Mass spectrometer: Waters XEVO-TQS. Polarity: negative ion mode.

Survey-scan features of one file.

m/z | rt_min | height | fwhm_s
377.006 | 5.40 | 2.6e6 | 18
123.883 | 5.40 | 2.1e6 | 16
125.676 | 5.40 | 2.1e6 | 16
119.785 | 5.40 | 1.6e6 | 33
311.120 | 5.44 | 4.1e6 | 22
206.043 | 5.44 | 3.6e6 | 20
203.930 | 5.44 | 3.4e6 | 29
377.262 | 5.44 | 3.1e6 | 16
219.170 | 5.44 | 2.8e6 | 16
335.003 | 5.44 | 2.5e6 | 41
325.655 | 5.44 | 2.4e6 | 33
234.666 | 5.44 | 2.3e6 | 27
232.809 | 5.44 | 2.2e6 | 80
62.403 | 5.44 | 2.0e6 | 22
498.141 | 5.47 | 1.1e7 | 8
497.949 | 5.47 | 1.1e7 | 10
497.885 | 5.47 | 8.6e6 | 8
498.781 | 5.47 | 8.4e6 | 10
498.525 | 5.47 | 7.4e6 | 10
283.523 | 5.47 | 3.7e6 | 10
213.279 | 5.47 | 2.8e6 | 31
315.474 | 5.47 | 2.6e6 | 35
203.674 | 5.47 | 2.5e6 | 63
293.064 | 5.47 | 2.4e6 | 22
289.222 | 5.47 | 2.0e6 | 16
297.930 | 5.47 | 2.0e6 | 18
297.738 | 5.47 | 1.5e6 | 18
292.551 | 5.51 | 3.6e6 | 20
290.630 | 5.51 | 3.5e6 | 8
293.192 | 5.51 | 2.3e6 | 18
292.231 | 5.51 | 2.0e6 | 14
290.823 | 5.54 | 9.4e6 | 10
290.951 | 5.54 | 8.3e6 | 10
291.079 | 5.54 | 8.1e6 | 8
291.335 | 5.54 | 7.4e6 | 18
290.887 | 5.54 | 7.2e6 | 16
291.399 | 5.54 | 6.9e6 | 8
291.143 | 5.54 | 6.7e6 | 12
291.015 | 5.54 | 6.3e6 | 10
291.271 | 5.54 | 5.9e6 | 10
290.695 | 5.54 | 5.4e6 | 10
280.962 | 5.54 | 4.6e6 | 8
291.591 | 5.54 | 4.5e6 | 8
291.527 | 5.54 | 4.5e6 | 14
281.090 | 5.54 | 3.7e6 | 14
315.346 | 5.54 | 3.4e6 | 18
281.218 | 5.54 | 3.1e6 | 14
232.617 | 5.54 | 2.7e6 | 10
255.157 | 5.54 | 2.4e6 | 27
223.589 | 5.54 | 2.4e6 | 53
255.221 | 5.54 | 2.2e6 | 24
292.872 | 5.54 | 2.1e6 | 20
61.571 | 5.57 | 1.0e7 | 90
291.207 | 5.57 | 7.4e6 | 16
290.759 | 5.57 | 6.1e6 | 14
95.065 | 5.57 | 5.4e6 | 45
291.463 | 5.57 | 5.4e6 | 10
280.834 | 5.57 | 4.3e6 | 12
281.026 | 5.57 | 4.3e6 | 16
281.346 | 5.57 | 2.8e6 | 10
281.154 | 5.57 | 2.7e6 | 12
313.233 | 5.57 | 2.4e6 | 51
205.915 | 5.61 | 2.8e6 | 69
315.218 | 5.61 | 2.5e6 | 16
123.755 | 5.61 | 2.4e6 | 31
205.403 | 5.61 | 2.3e6 | 35
315.602 | 5.61 | 2.0e6 | 24
335.259 | 5.61 | 1.9e6 | 20
277.056 | 5.64 | 3.8e6 | 20
205.659 | 5.64 | 3.6e6 | 35
206.107 | 5.64 | 2.8e6 | 84
137.588 | 5.64 | 2.7e6 | 20
316.435 | 5.64 | 2.6e6 | 20
123.627 | 5.64 | 2.3e6 | 57
123.819 | 5.64 | 2.3e6 | 16
226.342 | 5.64 | 2.1e6 | 10
312.721 | 5.64 | 1.8e6 | 16
154.942 | 5.68 | 4.5e6 | 22
223.525 | 5.68 | 2.8e6 | 47
315.282 | 5.68 | 2.5e6 | 22
224.037 | 5.68 | 2.3e6 | 47
312.913 | 5.68 | 2.2e6 | 14
313.745 | 5.71 | 3.5e6 | 69
268.796 | 5.71 | 2.6e6 | 24
306.766 | 5.71 | 2.3e6 | 10
269.116 | 5.71 | 1.6e6 | 16
294.857 | 5.74 | 2.3e7 | 10
295.305 | 5.74 | 2.2e7 | 12
294.985 | 5.74 | 2.1e7 | 18
295.049 | 5.74 | 2.0e7 | 14
294.792 | 5.74 | 2.0e7 | 12
294.729 | 5.74 | 1.9e7 | 10
295.497 | 5.74 | 1.8e7 | 12
295.369 | 5.74 | 1.8e7 | 14
294.664 | 5.74 | 1.8e7 | 10
295.433 | 5.74 | 1.7e7 | 16
295.561 | 5.74 | 1.5e7 | 14
295.625 | 5.74 | 1.3e7 | 10
294.600 | 5.74 | 1.1e7 | 14
296.073 | 5.74 | 5.6e6 | 8
296.137 | 5.74 | 5.3e6 | 10
295.817 | 5.74 | 5.0e6 | 18
295.945 | 5.74 | 4.4e6 | 10
304.973 | 5.74 | 3.0e6 | 16
305.229 | 5.74 | 2.9e6 | 16
294.921 | 5.78 | 2.3e7 | 12
295.177 | 5.78 | 2.1e7 | 16
295.241 | 5.78 | 2.0e7 | 14
295.113 | 5.78 | 1.8e7 | 10
295.689 | 5.78 | 6.6e6 | 16
296.201 | 5.78 | 4.6e6 | 14
305.101 | 5.78 | 3.2e6 | 8
296.009 | 5.78 | 3.1e6 | 24
305.358 | 5.78 | 2.5e6 | 10
313.553 | 5.78 | 2.3e6 | 39
304.909 | 5.81 | 3.3e6 | 18
296.329 | 5.81 | 3.2e6 | 18
304.717 | 5.81 | 3.1e6 | 14
137.524 | 5.81 | 2.6e6 | 22
119.977 | 5.81 | 2.6e6 | 12
207.004 | 5.81 | 1.7e6 | 16
316.883 | 5.85 | 1.1e7 | 10
317.267 | 5.85 | 1.0e7 | 10
317.011 | 5.85 | 9.5e6 | 8
317.075 | 5.85 | 8.6e6 | 8
317.203 | 5.85 | 8.0e6 | 10
316.947 | 5.85 | 7.7e6 | 8
316.819 | 5.85 | 7.6e6 | 10
316.755 | 5.85 | 7.6e6 | 8
317.139 | 5.85 | 7.5e6 | 10
317.459 | 5.85 | 5.2e6 | 12
317.523 | 5.85 | 4.0e6 | 18
315.410 | 5.85 | 3.3e6 | 31
124.204 | 5.85 | 3.1e6 | 18
137.780 | 5.85 | 2.5e6 | 18
327.384 | 5.88 | 3.4e6 | 8
213.215 | 5.88 | 3.3e6 | 49
137.716 | 5.88 | 2.7e6 | 33
269.180 | 5.88 | 2.6e6 | 14
223.845 | 5.88 | 2.3e6 | 27
137.460 | 5.88 | 2.0e6 | 20
283.011 | 5.91 | 8.8e6 | 8
283.203 | 5.91 | 7.0e6 | 14
283.267 | 5.91 | 5.7e6 | 14
138.036 | 5.91 | 3.7e6 | 31
326.871 | 5.91 | 2.6e6 | 20
61.635 | 5.95 | 1.2e7 | 82
283.075 | 5.95 | 1.0e7 | 10
282.883 | 5.95 | 9.3e6 | 14
282.755 | 5.95 | 9.0e6 | 12
282.691 | 5.95 | 8.8e6 | 12
282.819 | 5.95 | 8.7e6 | 10
283.139 | 5.95 | 8.7e6 | 14
283.395 | 5.95 | 8.3e6 | 18
283.523 | 5.95 | 7.6e6 | 8
283.651 | 5.95 | 7.1e6 | 10
283.459 | 5.95 | 7.0e6 | 16
282.947 | 5.95 | 7.0e6 | 12
283.331 | 5.95 | 6.8e6 | 16
61.379 | 5.95 | 4.1e6 | 53
283.587 | 5.95 | 3.3e6 | 35
223.973 | 5.95 | 2.2e6 | 16
308.879 | 5.98 | 1.6e7 | 16
308.943 | 5.98 | 1.2e7 | 18
309.007 | 5.98 | 1.2e7 | 16
308.815 | 5.98 | 1.1e7 | 16
309.455 | 5.98 | 1.0e7 | 16
308.751 | 5.98 | 9.2e6 | 18
309.519 | 5.98 | 8.8e6 | 14
309.648 | 5.98 | 6.3e6 | 18
308.623 | 5.98 | 5.9e6 | 18
309.840 | 5.98 | 3.4e6 | 14
316.627 | 5.98 | 3.3e6 | 24
310.032 | 5.98 | 2.8e6 | 14
230.824 | 5.98 | 1.9e6 | 8
308.687 | 6.02 | 8.4e6 | 18
309.712 | 6.02 | 6.3e6 | 16
310.160 | 6.02 | 2.8e6 | 10
160.065 | 6.02 | 2.1e6 | 12
62.083 | 6.05 | 1.3e7 | 71
62.147 | 6.05 | 1.3e7 | 80
309.071 | 6.05 | 1.2e7 | 16
309.199 | 6.05 | 1.2e7 | 16
309.263 | 6.05 | 1.1e7 | 18
309.327 | 6.05 | 1.0e7 | 14
62.339 | 6.05 | 5.4e6 | 69
299.467 | 6.08 | 2.9e7 | 8
61.955 | 6.08 | 1.5e7 | 96
61.827 | 6.08 | 1.3e7 | 108
299.723 | 6.08 | 1.3e7 | 8
309.135 | 6.08 | 1.1e7 | 18
309.391 | 6.08 | 1.0e7 | 16
137.908 | 6.08 | 3.7e6 | 59
212.575 | 6.08 | 3.5e6 | 41
137.844 | 6.08 | 3.3e6 | 47
138.228 | 6.08 | 3.0e6 | 43
309.904 | 6.08 | 2.7e6 | 12
227.175 | 6.08 | 2.7e6 | 41
299.531 | 6.12 | 2.6e7 | 10
299.595 | 6.12 | 2.2e7 | 10
